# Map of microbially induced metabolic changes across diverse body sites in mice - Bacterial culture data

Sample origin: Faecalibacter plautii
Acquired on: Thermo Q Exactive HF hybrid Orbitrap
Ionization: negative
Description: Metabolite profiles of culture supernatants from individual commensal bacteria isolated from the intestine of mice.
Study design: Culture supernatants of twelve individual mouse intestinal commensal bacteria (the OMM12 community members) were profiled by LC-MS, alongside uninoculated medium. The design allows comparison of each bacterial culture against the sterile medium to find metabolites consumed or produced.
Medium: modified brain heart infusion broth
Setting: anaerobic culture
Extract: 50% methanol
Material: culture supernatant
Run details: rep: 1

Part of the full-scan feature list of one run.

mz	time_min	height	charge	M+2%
100.952	1.86	1.9e4	-	-
117.042	1.86	1.8e4	-	-
132.867	1.88	6.0e4	-	-
153.868	1.88	5.7e4	-	-
139.001	1.88	3.7e4	-	-
257.027	1.88	3.5e4	1	-
226.071	1.89	9.3e4	1	-
133.050	1.89	3.7e4	-	-
185.006	1.89	3.1e4	-	-
199.941	1.89	2.7e4	-	-
144.030	1.90	6.1e4	1	-
284.931	1.90	2.3e4	-	-
117.043	1.90	1.7e4	-	-
100.040	1.91	2.4e4	-	-
117.919	1.94	6.8e4	-	-
83.025	1.95	5.4e4	-	-
177.040	1.99	1.3e4	-	-
144.066	2.00	9.3e4	1	-
75.008	2.00	3.8e4	-	-
527.249	2.01	3.3e4	1	-
146.927	2.01	1.5e4	-	-
246.037	2.01	1.1e4	-	-
139.944	2.03	3.6e4	-	-
212.936	2.03	1.7e4	-	-
202.907	2.04	2.2e4	-	-
209.066	2.07	1.2e4	-	-
230.102	2.10	2.6e4	1	-
187.072	2.12	1.3e4	-	-
146.927	2.13	1.3e4	-	-
212.055	2.14	3.1e4	1	-
226.119	2.15	8.6e4	1	-
227.103	2.15	4.3e4	1	-
211.071	2.15	1.2e4	-	-
192.066	2.17	4.1e4	1	-
149.045	2.18	1.4e4	-	-
195.050	2.19	1.7e4	-	-
357.165	2.19	1.3e4	1	-
100.926	2.19	1.2e4	-	-
190.050	2.22	2.7e4	-	-
115.897	2.22	1.5e4	-	-
146.927	2.23	1.5e4	-	-
119.034	2.28	2.6e4	-	-
274.127	2.28	1.5e4	-	-
225.149	2.31	1.3e4	1	-
273.123	2.32	9.2e4	-	-
293.074	2.32	6.0e4	1	-
325.012	2.32	3.3e4	1	-
452.213	2.32	2.1e4	1	-
261.063	2.32	1.4e4	-	-
171.040	2.32	1.4e4	-	-
259.074	2.33	2.5e4	1	-
310.103	2.33	2.0e4	-	-
473.163	2.33	1.6e4	1	-
499.218	2.33	1.1e4	1	-
309.048	2.33	1.1e4	-	-
451.181	2.34	9.1e4	1	-
483.244	2.34	1.9e4	1	-
181.097	2.34	1.5e4	-	-
275.102	2.34	1.3e4	1	-
467.212	2.36	8.1e4	1	4
117.019	2.36	3.5e4	-	-
141.019	2.36	2.3e4	-	-
326.134	2.36	2.3e4	1	-
226.084	2.36	2.2e4	1	-
117.924	2.36	1.8e4	-	-
489.194	2.36	1.5e4	-	-
341.043	2.36	1.2e4	1	-
309.105	2.37	2.1e4	1	-
332.085	2.38	2.0e4	1	-
117.919	2.39	6.6e4	-	-
348.116	2.41	1.2e4	-	-
83.025	2.48	6.0e4	-	-
117.055	2.48	4.2e4	-	-
343.149	2.49	6.1e4	-	-
100.926	2.49	1.7e4	-	-
146.927	2.49	1.6e4	-	-
251.947	2.49	1.5e4	-	-
68.014	2.53	8.4e4	-	-
287.123	2.58	1.2e4	-	-
90.009	2.62	3.8e4	-	-
192.066	2.63	9.2e4	1	-
88.040	2.65	7.8e4	-	-
100.926	2.66	1.7e4	-	-
142.050	2.66	1.3e4	-	-
295.090	2.68	1.1e4	-	-
281.086	2.71	6.0e4	1	-
275.069	2.71	1.6e4	-	-
229.118	2.72	1.4e4	-	-
117.055	2.75	5.8e4	-	-
146.927	2.75	1.3e4	-	-
89.008	2.75	1.2e4	-	-
235.081	2.75	1.1e4	-	-
260.103	2.76	1.6e4	1	-
190.017	2.77	4.4e4	1	-
112.040	2.79	1.4e4	-	-
89.040	2.82	3.9e4	-	-
325.112	2.82	1.1e4	-	-
83.025	2.84	7.4e4	-	-
244.027	2.84	1.2e4	-	-
197.056	2.87	9.1e4	1	-
